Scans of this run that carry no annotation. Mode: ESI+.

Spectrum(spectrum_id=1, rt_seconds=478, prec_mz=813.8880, peak_list=[(648.1064, 4), (648.4500, 4), (648.7752, 3), (667.4509, 4), (667.7825, 4), (668.1127, 2), (751.0023, 3), (751.5053, 2), (755.1785, 3), (759.5093, 2), (760.5273, 3), (764.8455, 4), (765.1843, 4), (765.5203, 4), (765.8547, 3), (773.2659, 4), (784.8724, 4), (789.5313, 8), (789.8722, 5), (790.2034, 3), (794.2068, 3), (794.5447, 3), (794.8851, 2), (810.5226, 3), (811.3151, 3), (811.5545, 2), (811.7626, 2), (813.8868, 100)])

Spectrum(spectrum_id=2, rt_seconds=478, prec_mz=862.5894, peak_list=[(99.0436, 3), (157.0942, 9), (177.0918, 3), (215.1424, 3), (794.5833, 3), (798.8841, 4), (799.2110, 9), (799.5455, 5), (799.8757, 2), (804.1971, 3), (804.8671, 3), (813.5547, 9), (813.8856, 12), (814.2211, 11), (814.5613, 5), (825.8121, 2), (832.8987, 4), (833.2334, 5), (833.5681, 3), (833.9037, 3), (842.9096, 2), (858.5986, 4), (859.1017, 7), (859.6014, 6), (860.1068, 3), (860.8356, 3), (862.5861, 100)])

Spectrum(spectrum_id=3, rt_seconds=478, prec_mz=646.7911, peak_list=[(117.0570, 100), (175.1046, 54), (184.8638, 51), (313.1836, 40), (380.2378, 58), (389.2405, 82), (409.2612, 57), (438.2753, 65), (447.2859, 62), (467.8031, 43), (496.3303, 55), (505.3322, 67), (554.8701, 37), (643.1001, 37), (643.4349, 95), (643.7629, 53), (644.1052, 53)])

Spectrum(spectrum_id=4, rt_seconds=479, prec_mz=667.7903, peak_list=[(117.0571, 1), (175.1077, 1), (186.9694, 1), (389.2426, 1), (447.2885, 1), (519.2579, 2), (520.2662, 1), (563.3748, 1), (647.4331, 1), (647.7649, 1), (648.1081, 17), (648.4418, 15), (648.7763, 7), (649.1125, 5), (649.4467, 1), (664.4496, 1), (665.3558, 1), (667.7905, 100)])

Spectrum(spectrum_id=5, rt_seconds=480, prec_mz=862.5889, peak_list=[(157.0943, 13), (158.0976, 3), (206.1172, 4), (215.1430, 5), (648.4426, 3), (667.7849, 3), (794.5785, 4), (798.8749, 5), (799.2142, 8), (799.5373, 8), (799.8832, 3), (804.2092, 3), (804.5450, 10), (813.5514, 12), (813.8887, 19), (814.2195, 11), (814.5505, 3), (824.3085, 3), (832.8978, 6), (833.2308, 10), (833.5748, 4), (833.9028, 4), (843.5768, 3), (858.6028, 8), (859.1041, 15), (859.6031, 9), (860.1102, 3), (862.5881, 100)])

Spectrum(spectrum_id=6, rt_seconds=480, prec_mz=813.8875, peak_list=[(648.1130, 3), (648.4452, 5), (667.4524, 3), (667.7954, 3), (711.4855, 2), (754.8325, 3), (755.1769, 3), (755.5078, 3), (755.8473, 3), (760.1857, 4), (760.5098, 5), (760.8489, 4), (764.8510, 3), (765.1895, 8), (765.5256, 6), (765.8506, 3), (773.2662, 3), (777.2722, 3), (789.5302, 4), (789.8712, 8), (790.1960, 3), (790.5306, 3), (810.1995, 4), (810.5358, 2), (810.8598, 3), (811.0454, 3), (811.5422, 3), (813.8878, 100)])

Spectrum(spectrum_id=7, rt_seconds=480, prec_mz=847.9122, peak_list=[(186.9699, 3), (667.4552, 2), (667.7890, 2), (685.4371, 18), (686.4437, 10), (764.8533, 3), (765.1870, 3), (781.5420, 2), (788.0250, 3), (789.5290, 3), (789.8650, 5), (790.2119, 3), (790.5281, 2), (794.5460, 3), (794.8669, 2), (798.8704, 5), (799.2131, 6), (799.5464, 5), (802.2864, 2), (818.5711, 2), (819.2203, 4), (823.5576, 3), (826.5768, 2), (828.2295, 4), (828.5571, 4), (828.8948, 4), (844.8785, 2), (847.9108, 100)])

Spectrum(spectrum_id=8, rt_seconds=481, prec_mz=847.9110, peak_list=[(668.1226, 2), (685.4386, 19), (686.4403, 6), (687.4423, 3), (764.8476, 2), (784.2026, 2), (784.5320, 2), (784.8568, 2), (789.5306, 5), (789.8729, 3), (790.1942, 4), (793.8733, 2), (794.5424, 4), (798.8805, 5), (799.2066, 6), (799.5449, 5), (800.2128, 3), (802.7883, 2), (818.2210, 2), (818.5658, 4), (818.8882, 3), (819.5654, 2), (824.2277, 2), (825.8228, 2), (828.2303, 5), (828.5627, 3), (828.9052, 3), (847.9103, 100)])

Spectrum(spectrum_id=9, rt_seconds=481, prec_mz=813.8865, peak_list=[(176.0401, 3), (186.9701, 3), (648.1121, 5), (648.4365, 4), (667.4590, 3), (667.7906, 5), (750.1893, 3), (750.5109, 4), (750.9912, 3), (751.5007, 4), (760.1745, 4), (760.5190, 6), (761.1757, 3), (764.8502, 5), (765.1872, 4), (765.5046, 6), (766.0076, 3), (777.0142, 4), (784.1996, 4), (784.5359, 6), (789.5286, 8), (789.8665, 7), (790.2003, 5), (794.5487, 3), (810.8684, 3), (811.3651, 3), (811.5240, 5), (813.8870, 100)])

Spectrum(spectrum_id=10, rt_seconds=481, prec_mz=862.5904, peak_list=[(99.0457, 5), (157.0936, 18), (206.1169, 9), (667.4598, 4), (779.8698, 4), (794.5764, 11), (795.5828, 6), (798.8770, 12), (799.2093, 21), (799.5441, 8), (800.2214, 4), (804.5447, 6), (808.8819, 5), (813.5474, 11), (813.8818, 16), (814.2183, 14), (814.5586, 7), (825.8198, 4), (832.9030, 10), (833.2370, 15), (833.5693, 12), (833.8981, 5), (858.5926, 7), (859.1061, 20), (859.6071, 15), (860.1106, 5), (861.0688, 5), (862.5867, 100)])

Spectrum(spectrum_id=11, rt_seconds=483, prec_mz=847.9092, peak_list=[(667.4492, 3), (667.7863, 3), (685.4366, 18), (686.4395, 7), (687.4555, 2), (740.4912, 2), (784.5341, 3), (788.2765, 2), (789.5286, 3), (789.8616, 4), (790.2050, 2), (794.5391, 4), (798.8714, 5), (799.2047, 7), (799.5432, 6), (799.8815, 2), (800.2082, 2), (802.2804, 4), (813.5420, 3), (818.2167, 2), (818.5712, 2), (819.5636, 2), (823.5424, 2), (823.8900, 2), (824.2203, 3), (825.8237, 2), (828.8965, 2), (847.9094, 100)])

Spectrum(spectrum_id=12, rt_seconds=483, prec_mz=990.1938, peak_list=[(268.9792, 2), (679.4638, 1), (847.5670, 2), (847.9117, 1), (848.2472, 2), (864.6009, 6), (865.1004, 4), (865.6040, 4), (867.2555, 1), (882.2725, 3), (896.5950, 2), (911.2789, 2), (930.2906, 8), (930.6292, 8), (930.9667, 7), (931.3000, 4), (931.6281, 2), (944.9824, 1), (945.3101, 1), (945.9712, 1), (953.1661, 1), (960.6686, 11), (961.1716, 10), (961.6735, 5), (964.6586, 2), (964.9802, 1), (988.6784, 12), (990.1924, 100)])

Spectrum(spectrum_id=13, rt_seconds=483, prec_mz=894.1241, peak_list=[(813.8821, 3), (832.8970, 6), (833.2315, 12), (833.5668, 9), (833.9041, 5), (834.2334, 2), (847.5762, 4), (847.9094, 6), (848.2446, 4), (848.5753, 4), (854.5907, 5), (854.8420, 6), (855.0926, 7), (855.3466, 5), (855.5936, 3), (864.6015, 26), (865.1022, 23), (865.6080, 10), (866.1071, 2), (867.2593, 4), (867.5879, 5), (867.9301, 3), (868.2613, 3), (891.3738, 2), (891.6102, 3), (891.9224, 2), (892.6133, 3), (894.1242, 100)])

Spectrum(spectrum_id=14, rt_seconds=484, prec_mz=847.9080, peak_list=[(186.9714, 2), (268.9823, 2), (667.4612, 3), (667.7846, 3), (668.1241, 2), (685.4387, 15), (686.4443, 6), (725.9860, 2), (765.5113, 2), (784.2014, 2), (784.8644, 2), (787.7610, 2), (789.5327, 4), (789.8734, 4), (794.5316, 2), (798.8762, 7), (799.2128, 7), (799.5462, 5), (802.7836, 2), (818.2164, 2), (818.8920, 2), (823.8812, 2), (824.2228, 2), (824.5584, 2), (826.0804, 2), (844.2231, 2), (844.5934, 3), (847.9088, 100)])

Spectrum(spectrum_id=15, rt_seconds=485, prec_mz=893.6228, peak_list=[(157.0939, 3), (813.5499, 3), (832.8973, 10), (833.2345, 12), (833.5689, 10), (833.9000, 6), (834.2406, 2), (847.5707, 3), (847.9067, 5), (848.2429, 3), (848.5837, 2), (854.5873, 4), (854.8401, 5), (855.0927, 4), (855.3470, 5), (855.5863, 3), (862.5785, 2), (864.6025, 13), (865.1034, 10), (865.6059, 4), (866.9189, 3), (867.2601, 6), (867.5882, 5), (867.9197, 5), (868.2512, 2), (891.3682, 2), (891.6204, 3), (893.6219, 100)])

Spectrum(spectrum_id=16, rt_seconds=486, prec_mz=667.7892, peak_list=[(389.2461, 1), (409.2600, 1), (447.2829, 1), (519.2576, 1), (648.1055, 1), (648.4376, 2), (648.7761, 1), (667.7891, 100)])

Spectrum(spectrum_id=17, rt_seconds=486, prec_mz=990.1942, peak_list=[(175.1070, 1), (563.3743, 1), (847.9173, 1), (864.6044, 2), (865.0964, 1), (881.5967, 1), (881.9285, 1), (882.2650, 1), (893.6129, 1), (894.1215, 1), (895.1309, 1), (901.6106, 1), (915.6338, 1), (930.2965, 5), (930.6362, 8), (930.9664, 7), (931.3006, 6), (931.6302, 2), (945.3143, 1), (945.6408, 2), (952.6650, 1), (960.6613, 2), (961.1695, 2), (964.3157, 1), (964.6563, 2), (964.9918, 1), (988.6832, 7), (990.1931, 100)])

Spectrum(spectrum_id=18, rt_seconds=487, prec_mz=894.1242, peak_list=[(157.0941, 2), (832.9023, 11), (833.2303, 10), (833.5695, 9), (833.9010, 5), (834.5590, 2), (847.5720, 2), (847.9107, 5), (848.2410, 3), (848.5784, 2), (854.5982, 2), (854.8429, 4), (855.0924, 4), (855.3430, 3), (855.5919, 2), (864.5978, 7), (865.1047, 5), (865.6064, 2), (866.1027, 1), (866.9302, 2), (867.2596, 3), (867.5900, 6), (867.9268, 3), (868.2554, 2), (891.3732, 2), (891.6163, 3), (892.6118, 2), (894.1247, 100)])

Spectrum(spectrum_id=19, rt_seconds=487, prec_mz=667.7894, peak_list=[(117.0572, 1), (175.1062, 1), (186.0989, 1), (389.2443, 1), (438.2795, 1), (447.2841, 1), (519.2584, 1), (648.1060, 1), (667.7885, 100)])

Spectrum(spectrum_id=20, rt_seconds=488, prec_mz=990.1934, peak_list=[(186.0969, 1), (667.7895, 1), (867.5875, 1), (881.5904, 1), (881.9296, 2), (893.6226, 1), (894.1239, 1), (894.6279, 1), (895.1209, 1), (911.6311, 1), (915.6310, 1), (915.9581, 2), (930.3022, 5), (930.6307, 6), (930.9651, 7), (931.2988, 4), (931.6406, 3), (935.3006, 1), (945.6337, 1), (960.6791, 1), (961.1776, 1), (964.3139, 1), (964.6490, 2), (964.9944, 1), (965.3271, 1), (965.6664, 1), (988.6872, 6), (990.1937, 100)])

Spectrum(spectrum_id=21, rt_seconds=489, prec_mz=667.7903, peak_list=[(117.0573, 1), (175.1064, 1), (667.7900, 100)])

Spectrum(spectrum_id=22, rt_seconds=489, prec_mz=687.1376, peak_list=[(667.4551, 21), (667.7899, 19), (668.1268, 9), (668.4574, 4), (668.7933, 1), (685.4388, 100), (687.1377, 65)])

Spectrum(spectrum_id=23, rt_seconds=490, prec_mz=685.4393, peak_list=[(104.9562, 1), (186.9715, 1), (331.1965, 1), (389.2396, 1), (447.2894, 1), (505.3309, 1), (519.2589, 2), (520.2669, 1), (666.7789, 1), (666.9467, 1), (667.1953, 1), (667.4550, 14), (667.7884, 12), (668.1219, 7), (668.4584, 2), (668.7872, 1), (681.7875, 1), (681.9558, 1), (682.1310, 9), (682.4639, 11), (682.7997, 5), (683.1349, 3), (683.4254, 1), (683.4706, 1), (683.8025, 1), (685.4387, 100)])

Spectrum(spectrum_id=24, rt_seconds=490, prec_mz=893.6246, peak_list=[(157.0941, 2), (206.1180, 1), (667.4524, 1), (832.8983, 6), (833.2352, 9), (833.5724, 6), (833.9059, 3), (834.2386, 1), (837.9128, 1), (838.2233, 1), (838.5659, 1), (847.5732, 2), (847.9075, 1), (848.5754, 1), (854.5925, 1), (854.8452, 4), (855.0952, 4), (855.3492, 2), (866.9233, 3), (867.2569, 6), (867.5912, 5), (867.9181, 3), (868.2530, 1), (869.6061, 1), (869.8636, 1), (891.6306, 1), (891.8615, 1), (893.6240, 100)])

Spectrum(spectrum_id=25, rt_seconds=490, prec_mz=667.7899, peak_list=[(117.0571, 1), (175.1071, 1), (438.2822, 1), (447.2868, 1), (505.3342, 1), (667.7891, 100)])

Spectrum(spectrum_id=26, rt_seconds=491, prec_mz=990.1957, peak_list=[(99.0433, 1), (175.1077, 1), (244.1444, 1), (867.9189, 1), (881.9331, 2), (882.2718, 1), (893.6176, 2), (894.1245, 2), (894.6196, 2), (895.1233, 1), (895.6324, 1), (896.6043, 1), (901.2798, 1), (915.9509, 1), (930.2990, 4), (930.6323, 7), (930.9706, 6), (931.3040, 4), (931.6387, 2), (934.9674, 1), (935.3038, 2), (935.6291, 2), (964.3218, 2), (964.6533, 3), (964.9850, 2), (965.3170, 1), (988.6901, 3), (990.1944, 100)])

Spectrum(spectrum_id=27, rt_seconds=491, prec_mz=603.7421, peak_list=[(90.9392, 1), (99.0413, 1), (104.9561, 2), (157.0948, 2), (172.9511, 1), (176.0430, 1), (176.9865, 1), (186.9729, 8), (240.9501, 1), (254.9647, 1), (268.9807, 2), (295.1736, 1), (519.2585, 29), (519.3392, 1), (520.2635, 13), (521.2590, 2), (586.5515, 1), (589.7277, 1), (590.0565, 1), (601.5601, 6), (603.7413, 100)])

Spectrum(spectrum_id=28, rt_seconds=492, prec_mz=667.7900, peak_list=[(380.2353, 1), (447.2884, 1), (467.2989, 1), (667.7890, 100)])

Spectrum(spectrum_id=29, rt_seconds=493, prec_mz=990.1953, peak_list=[(175.1064, 1), (795.5422, 1), (881.6019, 2), (881.9318, 1), (882.2751, 1), (882.6010, 1), (893.6256, 2), (894.1342, 2), (894.6224, 2), (895.1359, 1), (901.6093, 1), (915.6183, 2), (915.9537, 1), (930.2953, 5), (930.6340, 6), (930.9647, 6), (931.3004, 3), (931.6356, 2), (934.9650, 1), (935.3004, 2), (935.6377, 2), (935.9670, 2), (964.3201, 2), (964.6555, 3), (964.9975, 2), (965.3206, 3), (988.6902, 3), (990.1943, 100)])

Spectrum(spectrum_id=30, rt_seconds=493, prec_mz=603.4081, peak_list=[(104.9567, 3), (157.0959, 2), (172.9527, 2), (184.8644, 2), (186.9717, 6), (196.9672, 1), (235.9647, 1), (254.9657, 2), (268.9822, 1), (519.2593, 25), (520.2613, 9), (586.5398, 1), (600.0693, 2), (600.4147, 1), (601.5021, 2), (601.5547, 5), (603.4064, 100)])

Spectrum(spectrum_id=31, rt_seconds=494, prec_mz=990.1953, peak_list=[(157.0746, 1), (186.1014, 1), (254.9645, 1), (667.4564, 1), (667.7889, 1), (737.5135, 2), (867.2556, 1), (881.6033, 1), (881.9325, 1), (882.2669, 1), (893.6201, 2), (894.1221, 2), (894.6265, 1), (895.1240, 1), (915.6344, 1), (930.3007, 3), (930.6365, 7), (930.9706, 4), (931.2971, 2), (931.6325, 2), (934.9681, 1), (935.3148, 1), (935.9741, 1), (964.3250, 3), (964.6690, 3), (964.9893, 4), (965.3182, 2), (990.1962, 100)])

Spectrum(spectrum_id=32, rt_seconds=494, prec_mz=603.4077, peak_list=[(104.9553, 3), (157.0941, 2), (176.0397, 1), (186.9706, 6), (209.9259, 1), (268.9801, 2), (429.2754, 1), (519.2577, 31), (520.2637, 13), (589.3961, 1), (600.0715, 2), (601.5515, 3), (603.4077, 100)])

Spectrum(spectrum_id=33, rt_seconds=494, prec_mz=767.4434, peak_list=[(101.0355, 1), (102.0913, 8), (667.4531, 2), (667.7902, 3), (668.1221, 2), (685.4384, 100), (686.4422, 49), (686.8032, 5), (687.1356, 6), (687.4473, 12), (688.4487, 2), (703.4474, 2), (706.1479, 1), (706.4808, 2), (706.8234, 1), (716.4877, 1), (728.9855, 1), (729.2352, 1), (729.4871, 2), (764.1767, 2), (764.5140, 5), (764.8536, 9), (765.1890, 9), (765.5175, 12), (765.7584, 5), (765.8503, 4)])

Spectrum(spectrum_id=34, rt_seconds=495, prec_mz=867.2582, peak_list=[(667.4556, 2), (667.7918, 3), (685.4412, 6), (686.4425, 2), (687.1364, 4), (803.5460, 3), (808.8802, 3), (809.2124, 7), (809.5535, 4), (813.5542, 3), (818.2205, 4), (818.5594, 8), (818.8944, 3), (825.5664, 2), (825.8309, 4), (826.0697, 3), (837.9084, 2), (838.5746, 4), (847.9037, 2), (854.5928, 4), (854.8446, 8), (855.0982, 6), (855.3528, 3), (855.6051, 3), (864.5978, 12), (865.0971, 9), (865.6135, 13), (867.2573, 100)])

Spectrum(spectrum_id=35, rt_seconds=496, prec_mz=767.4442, peak_list=[(102.0917, 7), (104.9567, 1), (667.4476, 1), (667.7894, 1), (668.1238, 1), (685.4382, 100), (686.4417, 50), (686.8016, 4), (687.1360, 5), (687.4500, 11), (687.8141, 1), (688.4470, 2), (705.8169, 1), (706.1482, 1), (706.4858, 3), (706.8137, 2), (729.4830, 1), (729.7394, 1), (743.7556, 1), (755.0019, 1), (764.1783, 2), (764.5156, 3), (764.8543, 7), (765.1885, 11), (765.5176, 10), (765.7600, 6), (765.8560, 4)])

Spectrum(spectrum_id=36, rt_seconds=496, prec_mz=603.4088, peak_list=[(172.9563, 2), (176.0421, 2), (176.9849, 2), (186.9694, 7), (254.9672, 2), (268.9840, 2), (371.2359, 2), (519.2592, 30), (520.2612, 14), (579.9224, 1), (600.5437, 1), (601.5626, 3), (603.4081, 100)])

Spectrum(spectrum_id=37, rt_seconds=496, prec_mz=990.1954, peak_list=[(175.1062, 2), (233.1534, 1), (254.9655, 3), (685.4390, 2), (867.5892, 2), (894.1373, 2), (901.2758, 2), (901.6150, 1), (915.6305, 2), (915.9590, 2), (916.2900, 1), (930.2941, 4), (930.6377, 3), (930.9591, 5), (931.3002, 4), (931.6270, 1), (934.9651, 2), (935.3018, 5), (935.6372, 3), (935.9847, 2), (945.1591, 2), (964.3128, 3), (964.6517, 4), (964.9938, 4), (965.3200, 4), (965.6530, 2), (988.6855, 3), (990.1959, 100)])

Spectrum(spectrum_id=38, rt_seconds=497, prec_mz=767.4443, peak_list=[(102.0909, 8), (104.9557, 2), (254.9616, 1), (667.7888, 1), (685.4391, 100), (686.4404, 45), (686.8036, 4), (687.1342, 5), (687.4498, 12), (687.8102, 1), (688.4489, 2), (703.4489, 2), (706.1484, 4), (706.4852, 4), (706.8164, 3), (707.1488, 1), (716.4880, 1), (726.4725, 1), (728.9822, 1), (729.2363, 1), (764.1851, 3), (764.5186, 2), (764.8516, 8), (765.1876, 9), (765.5179, 10), (765.7628, 6), (765.8552, 4)])

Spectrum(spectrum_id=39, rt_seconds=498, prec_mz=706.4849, peak_list=[(175.1074, 2), (495.2645, 10), (496.2649, 4), (551.3275, 18), (552.3284, 8), (607.3926, 21), (608.3957, 9), (609.3981, 2), (663.4560, 23), (664.4596, 11), (667.4538, 3), (667.7868, 3), (686.1310, 6), (686.4664, 6), (686.8032, 51), (687.1376, 46), (687.4714, 27), (687.8023, 12), (688.1413, 5), (702.8115, 2), (703.1490, 3), (703.4633, 5), (703.7202, 7), (703.9708, 7), (704.2145, 4), (704.4631, 3), (704.7260, 2), (706.4850, 100)])

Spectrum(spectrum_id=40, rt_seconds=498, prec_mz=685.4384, peak_list=[(685.4383, 100)])

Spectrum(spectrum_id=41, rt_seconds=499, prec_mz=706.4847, peak_list=[(186.9695, 1), (495.2615, 10), (496.2618, 3), (551.3285, 19), (552.3298, 6), (607.3907, 23), (608.3947, 8), (609.3993, 2), (663.4554, 21), (664.4582, 8), (665.4651, 2), (667.7963, 1), (686.1261, 4), (686.4597, 4), (686.8020, 47), (687.1368, 41), (687.4715, 23), (687.8052, 8), (688.1380, 4), (702.8107, 3), (703.4665, 3), (703.7192, 3), (703.9732, 4), (704.2108, 3), (704.4716, 2), (704.7165, 1), (704.8037, 3), (706.4844, 100)])

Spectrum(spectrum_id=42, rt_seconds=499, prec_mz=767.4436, peak_list=[(102.0912, 8), (104.9572, 2), (685.4377, 100), (686.4413, 50), (686.8033, 4), (687.1357, 7), (687.4489, 12), (687.8095, 2), (688.4495, 2), (703.4509, 1), (706.1457, 5), (706.4821, 4), (706.8188, 4), (707.1480, 2), (729.4890, 2), (755.0016, 1), (764.1829, 1), (764.5187, 3), (764.8524, 8), (765.1876, 9), (765.5198, 10), (765.7612, 4), (765.8530, 4)])

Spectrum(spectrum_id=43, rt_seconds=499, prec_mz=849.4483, peak_list=[(104.9567, 3), (186.9718, 2), (685.4384, 100), (686.4414, 46), (686.8049, 2), (687.1350, 2), (687.4464, 9), (688.4449, 2), (703.4455, 2), (789.5300, 1), (794.5452, 1), (802.2896, 1), (802.7856, 1), (818.2204, 2), (818.5569, 3), (818.8928, 1), (847.5690, 2), (847.9091, 4)])

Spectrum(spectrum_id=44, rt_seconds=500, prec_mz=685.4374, peak_list=[(685.4369, 100)])

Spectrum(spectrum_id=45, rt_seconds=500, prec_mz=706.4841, peak_list=[(186.0987, 1), (380.2408, 1), (495.2607, 7), (496.2653, 2), (551.3270, 11), (552.3278, 4), (607.3904, 18), (608.3949, 7), (609.3972, 1), (663.4542, 17), (664.4589, 7), (681.4530, 1), (686.1298, 3), (686.4721, 2), (686.8008, 36), (687.1357, 29), (687.4702, 18), (687.8055, 8), (688.1411, 3), (688.4765, 1), (692.4579, 1), (702.8180, 2), (703.1526, 1), (703.4709, 2), (703.7192, 2), (703.9736, 2), (704.2189, 2), (706.4837, 100)])

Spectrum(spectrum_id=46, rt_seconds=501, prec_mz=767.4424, peak_list=[(102.0914, 7), (104.9550, 1), (685.4370, 100), (686.4402, 48), (686.8032, 3), (687.1388, 4), (687.4467, 12), (688.4445, 2), (703.4492, 1), (704.4443, 1), (706.1490, 5), (706.4848, 6), (706.8184, 4), (707.1483, 1), (764.1754, 1), (764.8505, 6), (765.1887, 6), (765.5176, 5), (765.7644, 3), (765.8538, 2)])

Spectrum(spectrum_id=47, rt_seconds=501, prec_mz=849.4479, peak_list=[(104.9563, 5), (186.9708, 4), (685.4368, 100), (686.4406, 41), (686.8046, 2), (687.1306, 1), (687.4432, 11), (688.4500, 2), (703.4468, 1), (794.2078, 1), (794.5355, 1), (802.5330, 1), (805.7931, 1), (818.5510, 1), (818.8928, 2), (847.5700, 2), (847.9094, 2)])

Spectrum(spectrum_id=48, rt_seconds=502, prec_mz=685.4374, peak_list=[(685.4374, 100)])

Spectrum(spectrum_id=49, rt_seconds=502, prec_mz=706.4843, peak_list=[(117.0569, 1), (175.1063, 1), (380.2369, 1), (389.2440, 1), (439.1914, 1), (495.2608, 6), (496.2687, 2), (525.3427, 1), (551.3276, 11), (552.3286, 4), (607.3896, 15), (608.3960, 5), (609.3976, 2), (663.4561, 14), (664.4611, 4), (665.4711, 1), (686.1235, 1), (686.4707, 1), (686.8016, 32), (687.1366, 27), (687.4694, 16), (687.8065, 6), (688.1370, 2), (702.8103, 1), (703.7183, 1), (703.9772, 1), (704.2125, 1), (706.4839, 100)])

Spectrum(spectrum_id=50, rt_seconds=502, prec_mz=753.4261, peak_list=[(88.0728, 5), (685.4370, 100), (686.4400, 43), (686.7982, 3), (687.1386, 2), (687.4448, 11), (688.4487, 2), (703.4418, 1), (706.1492, 3), (706.4833, 4), (706.8243, 2), (707.4813, 1), (749.8381, 2), (750.1802, 9), (750.5099, 13), (750.8470, 8), (751.1758, 3), (751.5090, 2)])

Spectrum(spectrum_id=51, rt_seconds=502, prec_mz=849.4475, peak_list=[(104.9561, 3), (186.9697, 4), (685.4371, 100), (686.4399, 44), (687.1373, 1), (687.4438, 12), (688.4493, 2), (703.4449, 1), (818.2243, 1), (818.5606, 1), (818.8909, 2), (847.5674, 1), (847.9062, 1)])

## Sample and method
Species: Paenibacillus
MS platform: impact HD
Run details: material: bacterial culture extract; medium: Nutrient Broth; treatment: no additive; time: 96 h
Dataset: Paenibacillus spp with coffee extracts Pilot 1
Tags: Paenibacillus, Coffee
